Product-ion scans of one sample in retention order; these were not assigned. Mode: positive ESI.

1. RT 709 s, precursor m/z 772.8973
[
117.096 [0.554];
175.137 [0.450];
438.292 [0.471];
467.314 [0.589];
511.342 [0.411];
540.363 [0.420];
725.502 [0.817];
725.836 [1.000];
726.167 [0.825];
726.508 [0.478]
]

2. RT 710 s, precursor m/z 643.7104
[
431.283 [0.533];
460.302 [1.000];
467.310 [0.496];
482.314 [0.745];
504.331 [0.603];
511.339 [0.603];
547.366 [0.513];
640.416 [0.727];
640.914 [0.738];
641.415 [0.644]
]

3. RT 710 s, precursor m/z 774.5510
[
117.096 [0.329];
424.278 [0.414];
438.290 [0.348];
453.297 [0.390];
467.313 [0.353];
482.316 [0.342];
496.331 [0.464];
725.501 [0.747];
725.837 [1.000];
726.169 [0.500]
]

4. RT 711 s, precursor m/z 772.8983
[
117.096 [0.519];
175.137 [0.410];
424.274 [0.389];
447.293 [0.493];
453.301 [0.515];
511.335 [0.395];
725.502 [1.000];
725.838 [0.988];
726.167 [0.739];
726.502 [0.424]
]

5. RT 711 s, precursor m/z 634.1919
[
158.968 [0.673];
226.953 [1.000];
453.292 [0.504];
475.309 [0.444];
482.323 [0.343];
511.331 [0.392];
533.355 [0.334];
540.356 [0.316];
562.372 [0.354];
631.413 [0.415]
]

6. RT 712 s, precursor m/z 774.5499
[
447.296 [0.601];
453.296 [0.552];
496.333 [0.656];
511.338 [0.542];
525.352 [0.521];
569.382 [0.561];
725.498 [0.869];
725.837 [1.000];
726.170 [0.556];
737.503 [0.519]
]

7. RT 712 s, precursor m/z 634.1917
[
90.982 [0.491];
158.967 [0.736];
226.957 [1.000];
417.264 [0.452];
424.279 [0.672];
482.316 [0.558];
504.332 [0.385];
511.344 [0.398];
598.399 [0.424];
631.406 [0.607]
]

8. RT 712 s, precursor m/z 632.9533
[
117.096 [0.375];
133.091 [0.458];
158.970 [0.474];
226.955 [1.000];
424.272 [0.446];
453.297 [0.460];
475.306 [0.359];
511.337 [0.486];
540.865 [0.359];
631.410 [0.517]
]

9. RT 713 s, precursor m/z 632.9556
[
117.096 [0.613];
158.968 [1.000];
226.954 [0.826];
460.310 [0.593];
467.310 [0.744];
475.815 [0.576];
489.322 [0.619];
496.344 [0.555];
504.336 [0.576];
631.403 [0.738]
]

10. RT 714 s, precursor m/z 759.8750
[
117.098 [0.818];
175.137 [0.773];
409.272 [0.752];
431.284 [0.909];
438.289 [1.000];
460.310 [0.693];
467.316 [0.979];
467.818 [0.779];
489.324 [0.773];
740.174 [0.748]
]

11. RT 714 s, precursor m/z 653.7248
[
380.242 [0.631];
438.290 [1.000];
447.288 [0.672];
467.311 [0.838];
496.333 [0.838];
505.328 [0.751];
525.355 [0.653];
554.373 [0.585];
592.387 [0.589];
621.424 [0.655]
]

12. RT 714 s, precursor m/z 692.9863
[
117.097 [0.915];
175.137 [0.747];
226.955 [0.773];
446.287 [0.668];
468.301 [1.000];
475.312 [0.882];
505.331 [0.839];
526.344 [0.662];
598.401 [0.658];
599.394 [0.783]
]

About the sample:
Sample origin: Mus musculus
Acquired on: impact
Study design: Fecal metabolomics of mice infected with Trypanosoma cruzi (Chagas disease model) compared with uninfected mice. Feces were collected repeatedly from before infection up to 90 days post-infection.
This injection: material: feces; method: LC-MS C18 positive ESI, maXis Impact; treatment: uninfected control; extract: 50% methanol; latitude and longitude as deposited: 32.84 N, 117.26 W; time: day 3 post-infection; health: healthy; infection phase: post
Repository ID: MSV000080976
